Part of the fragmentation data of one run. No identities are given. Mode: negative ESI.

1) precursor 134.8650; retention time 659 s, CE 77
strong (>30%): 134.8663 99.9260
weak (<5%): 54.9380

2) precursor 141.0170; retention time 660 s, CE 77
strong (>30%): 59.0139

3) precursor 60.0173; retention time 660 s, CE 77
strong (>30%): 60.0173
weak (<5%): 59.0139

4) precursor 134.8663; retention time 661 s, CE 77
strong (>30%): 134.8663 99.9258

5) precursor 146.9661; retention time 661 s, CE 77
strong (>30%): 61.9885
weak (<5%): 45.9935

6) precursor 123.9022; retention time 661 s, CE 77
strong (>30%): 123.9023
medium (5-30%): 115.0835 89.0836 40.0045

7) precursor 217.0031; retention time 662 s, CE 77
strong (>30%): 59.0139
medium (5-30%): 217.0025 174.9930
weak (<5%): 75.5347 49.1945

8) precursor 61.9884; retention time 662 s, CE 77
strong (>30%): 61.9885
medium (5-30%): 45.9935

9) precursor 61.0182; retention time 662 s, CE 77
strong (>30%): 61.0182

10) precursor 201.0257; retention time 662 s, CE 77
strong (>30%): 59.0139
medium (5-30%): 157.0362
weak (<5%): 201.0255 51.9004 50.9606

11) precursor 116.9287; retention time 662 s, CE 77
strong (>30%): 116.9288 99.9259
weak (<5%): 114.8154 101.7321 73.0295

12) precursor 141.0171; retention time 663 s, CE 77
strong (>30%): 59.0139

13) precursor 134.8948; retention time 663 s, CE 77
strong (>30%): 134.8949
medium (5-30%): 99.9259
weak (<5%): 93.9740 45.9171

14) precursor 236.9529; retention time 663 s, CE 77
strong (>30%): 116.9287 99.9257
medium (5-30%): 100.9338 59.0142
weak (<5%): 162.9171 96.0301

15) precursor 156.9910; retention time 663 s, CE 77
strong (>30%): 59.0140
medium (5-30%): 126.1432 43.0377

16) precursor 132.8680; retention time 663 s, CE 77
strong (>30%): 132.8680
medium (5-30%): 97.9321
weak (<5%): 55.9082 44.9131

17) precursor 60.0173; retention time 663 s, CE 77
strong (>30%): 60.0173

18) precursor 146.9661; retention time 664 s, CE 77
strong (>30%): 61.9884
weak (<5%): 45.9935

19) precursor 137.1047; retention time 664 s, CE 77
strong (>30%): 137.1051 99.9259

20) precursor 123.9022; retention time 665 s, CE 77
strong (>30%): 123.9024
medium (5-30%): 58.5063

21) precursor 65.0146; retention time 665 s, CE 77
strong (>30%): 65.0147
medium (5-30%): 63.0731

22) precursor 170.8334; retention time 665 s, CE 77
strong (>30%): 170.8333 138.3101 125.5415 92.1455 90.1727 75.2749 54.0285 48.1541 43.8559 41.4236

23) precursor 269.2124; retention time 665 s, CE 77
strong (>30%): 269.2128
medium (5-30%): 50.5238

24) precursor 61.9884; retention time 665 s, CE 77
strong (>30%): 61.9885
medium (5-30%): 45.9935

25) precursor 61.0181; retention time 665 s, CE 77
strong (>30%): 61.0182

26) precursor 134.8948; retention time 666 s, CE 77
strong (>30%): 134.8949
medium (5-30%): 99.9259
weak (<5%): 79.9271

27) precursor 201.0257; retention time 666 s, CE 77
strong (>30%): 59.0139
weak (<5%): 201.0259 157.0362 105.0194

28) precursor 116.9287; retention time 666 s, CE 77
strong (>30%): 116.9287 99.9260
weak (<5%): 73.0299 71.0500

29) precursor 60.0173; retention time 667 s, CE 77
strong (>30%): 60.0173

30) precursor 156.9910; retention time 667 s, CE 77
strong (>30%): 59.0139

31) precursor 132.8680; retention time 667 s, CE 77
strong (>30%): 132.8681
medium (5-30%): 115.0040
weak (<5%): 115.9206 93.0679 47.0376

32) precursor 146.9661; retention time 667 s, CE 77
strong (>30%): 61.9885
weak (<5%): 45.9935

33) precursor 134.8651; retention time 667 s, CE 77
strong (>30%): 134.8662 99.9260

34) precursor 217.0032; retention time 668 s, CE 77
strong (>30%): 59.0139
medium (5-30%): 217.0040 174.9927
weak (<5%): 176.2437 125.7514 107.5716 57.3760

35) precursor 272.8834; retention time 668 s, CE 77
strong (>30%): 116.9288 99.9263
medium (5-30%): 234.0109 58.9360

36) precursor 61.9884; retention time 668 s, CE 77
strong (>30%): 61.9885
medium (5-30%): 45.9935

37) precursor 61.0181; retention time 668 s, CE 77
strong (>30%): 61.0182

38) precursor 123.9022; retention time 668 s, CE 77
strong (>30%): 123.9020
medium (5-30%): 75.6759 75.3221 74.4425 44.6504 42.3290

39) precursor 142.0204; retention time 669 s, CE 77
strong (>30%): 60.0173 59.0138
medium (5-30%): 114.9541 54.9616

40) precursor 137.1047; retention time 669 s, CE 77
strong (>30%): 137.1046 99.9260
medium (5-30%): 59.9498

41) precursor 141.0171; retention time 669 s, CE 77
strong (>30%): 59.0139

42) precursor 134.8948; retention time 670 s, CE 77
strong (>30%): 134.8949
medium (5-30%): 99.9259
weak (<5%): 132.9604

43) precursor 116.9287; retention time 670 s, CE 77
strong (>30%): 116.9288 99.9259
weak (<5%): 73.5016 73.0296 60.4680

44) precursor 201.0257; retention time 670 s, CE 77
strong (>30%): 59.0139
medium (5-30%): 201.0262 157.0365
weak (<5%): 66.2391

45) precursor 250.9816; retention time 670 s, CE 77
strong (>30%): 203.9237 167.6025 113.9271 111.4960 89.7946 82.9869 69.1321 63.6216 57.1974

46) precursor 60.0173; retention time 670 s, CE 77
strong (>30%): 60.0173
weak (<5%): 59.0140

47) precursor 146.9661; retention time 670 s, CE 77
strong (>30%): 61.9885
weak (<5%): 45.9936

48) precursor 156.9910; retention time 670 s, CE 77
strong (>30%): 59.0140
medium (5-30%): 94.5730 74.1299 68.4181 46.0194 43.5805
weak (<5%): 79.5546

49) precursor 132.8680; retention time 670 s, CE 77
strong (>30%): 132.8682
weak (<5%): 115.0046 97.9321 52.0594 45.9392

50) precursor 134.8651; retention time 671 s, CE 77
strong (>30%): 134.8661 99.9259
weak (<5%): 120.9371

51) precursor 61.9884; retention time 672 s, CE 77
strong (>30%): 61.9885
medium (5-30%): 45.9935

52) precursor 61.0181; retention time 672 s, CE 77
strong (>30%): 61.0182

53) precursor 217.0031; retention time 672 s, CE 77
strong (>30%): 59.0139
medium (5-30%): 217.0031 174.9922
weak (<5%): 160.9227 93.9114

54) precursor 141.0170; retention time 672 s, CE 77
strong (>30%): 59.0139

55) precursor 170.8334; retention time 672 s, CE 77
strong (>30%): 170.8341 141.0197 76.6641

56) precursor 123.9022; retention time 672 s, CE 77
strong (>30%): 123.9023
medium (5-30%): 104.2362 94.0300

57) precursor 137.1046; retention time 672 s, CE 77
strong (>30%): 137.1046 99.9261

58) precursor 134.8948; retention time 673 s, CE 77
strong (>30%): 134.8949
medium (5-30%): 99.9259
weak (<5%): 59.0562

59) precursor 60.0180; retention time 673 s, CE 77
strong (>30%): 60.0173

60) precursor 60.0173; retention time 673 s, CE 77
strong (>30%): 60.0173

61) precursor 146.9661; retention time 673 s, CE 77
strong (>30%): 61.9885
weak (<5%): 45.9935

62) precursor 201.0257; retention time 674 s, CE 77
strong (>30%): 59.0139
medium (5-30%): 201.0255 157.0365
weak (<5%): 197.7814 156.0818

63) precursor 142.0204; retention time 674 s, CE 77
strong (>30%): 60.0174 59.0140
medium (5-30%): 75.9303 44.0001

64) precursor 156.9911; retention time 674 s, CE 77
strong (>30%): 59.0139
medium (5-30%): 42.0514

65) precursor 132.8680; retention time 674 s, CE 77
strong (>30%): 132.8680
weak (<5%): 117.3348 115.0038 69.8115 66.6847

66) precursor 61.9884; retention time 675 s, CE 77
strong (>30%): 61.9885
medium (5-30%): 45.9935

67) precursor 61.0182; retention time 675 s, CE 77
strong (>30%): 61.0181
weak (<5%): 55.0198

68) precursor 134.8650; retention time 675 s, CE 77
strong (>30%): 134.8661 99.9260
weak (<5%): 92.9730

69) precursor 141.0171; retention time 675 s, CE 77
strong (>30%): 59.0139

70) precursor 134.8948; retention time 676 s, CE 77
strong (>30%): 134.8949
medium (5-30%): 99.9260
weak (<5%): 111.9366 94.0513

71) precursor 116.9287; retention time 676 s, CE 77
strong (>30%): 116.9287 99.9259
weak (<5%): 73.0293 40.9520

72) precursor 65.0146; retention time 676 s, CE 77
strong (>30%): 65.0146
medium (5-30%): 56.0907

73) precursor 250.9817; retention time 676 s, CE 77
strong (>30%): 196.1093 191.1649 88.1634

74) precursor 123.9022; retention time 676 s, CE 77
strong (>30%): 123.9021
medium (5-30%): 60.2188 56.5616 50.5543 40.9902 40.1391

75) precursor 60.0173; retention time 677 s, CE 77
strong (>30%): 60.0173

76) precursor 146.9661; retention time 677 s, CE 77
strong (>30%): 61.9885
weak (<5%): 45.9936

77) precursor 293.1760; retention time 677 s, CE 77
strong (>30%): 236.1047 221.1549 220.1470
medium (5-30%): 193.1598

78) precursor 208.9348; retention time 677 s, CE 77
strong (>30%): 115.8100 104.5212

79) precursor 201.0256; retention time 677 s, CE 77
strong (>30%): 59.0140
weak (<5%): 201.0255 157.0366 109.6595 104.4222 52.0927 49.3592

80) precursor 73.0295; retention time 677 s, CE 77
strong (>30%): 73.0296
medium (5-30%): 62.8100

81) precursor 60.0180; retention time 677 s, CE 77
strong (>30%): 60.0173

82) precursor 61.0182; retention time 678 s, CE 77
strong (>30%): 61.0182

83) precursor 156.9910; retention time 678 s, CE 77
strong (>30%): 59.0139
medium (5-30%): 114.9346 97.3437 63.2962 61.6731

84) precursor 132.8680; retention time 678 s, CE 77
strong (>30%): 132.8681
medium (5-30%): 115.0038
weak (<5%): 71.0140

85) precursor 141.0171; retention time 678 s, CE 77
strong (>30%): 59.0139

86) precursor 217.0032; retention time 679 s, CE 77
strong (>30%): 59.0139
medium (5-30%): 217.0035 174.9926
weak (<5%): 167.4902

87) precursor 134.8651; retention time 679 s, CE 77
strong (>30%): 134.8661 99.9259

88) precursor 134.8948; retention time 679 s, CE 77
strong (>30%): 134.8949
medium (5-30%): 99.9259

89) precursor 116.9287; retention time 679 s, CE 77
strong (>30%): 116.9287 99.9260
weak (<5%): 101.5557 83.6976 43.9160

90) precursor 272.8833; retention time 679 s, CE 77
strong (>30%): 116.9287 99.9256
medium (5-30%): 272.8829 88.0485

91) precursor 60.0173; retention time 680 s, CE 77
strong (>30%): 60.0173

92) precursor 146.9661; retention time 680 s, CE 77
strong (>30%): 61.9885
weak (<5%): 45.9936

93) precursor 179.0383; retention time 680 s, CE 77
strong (>30%): 87.1204 83.8381 69.5276

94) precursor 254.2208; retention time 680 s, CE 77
strong (>30%): 254.2209
medium (5-30%): 208.7012 89.7170 72.3352 65.7858

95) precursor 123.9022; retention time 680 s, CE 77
strong (>30%): 123.9023
medium (5-30%): 94.0303

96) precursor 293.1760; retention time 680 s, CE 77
strong (>30%): 236.1053 221.1548 220.1467
medium (5-30%): 60.9905

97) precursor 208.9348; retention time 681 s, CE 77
strong (>30%): 138.5600 116.6403

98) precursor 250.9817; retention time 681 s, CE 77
strong (>30%): 100.7615 89.8227 81.1571 77.3023

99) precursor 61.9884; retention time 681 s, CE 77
strong (>30%): 61.9885
medium (5-30%): 45.9935

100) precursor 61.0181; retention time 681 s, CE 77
strong (>30%): 61.0181

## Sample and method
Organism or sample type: Escherichia coli
MS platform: Thermo Orbitrap Exploris 240
This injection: time: 2 h; dose: 4x MIC; strain: clinical isolate; material: bacterial cell pellet
Title: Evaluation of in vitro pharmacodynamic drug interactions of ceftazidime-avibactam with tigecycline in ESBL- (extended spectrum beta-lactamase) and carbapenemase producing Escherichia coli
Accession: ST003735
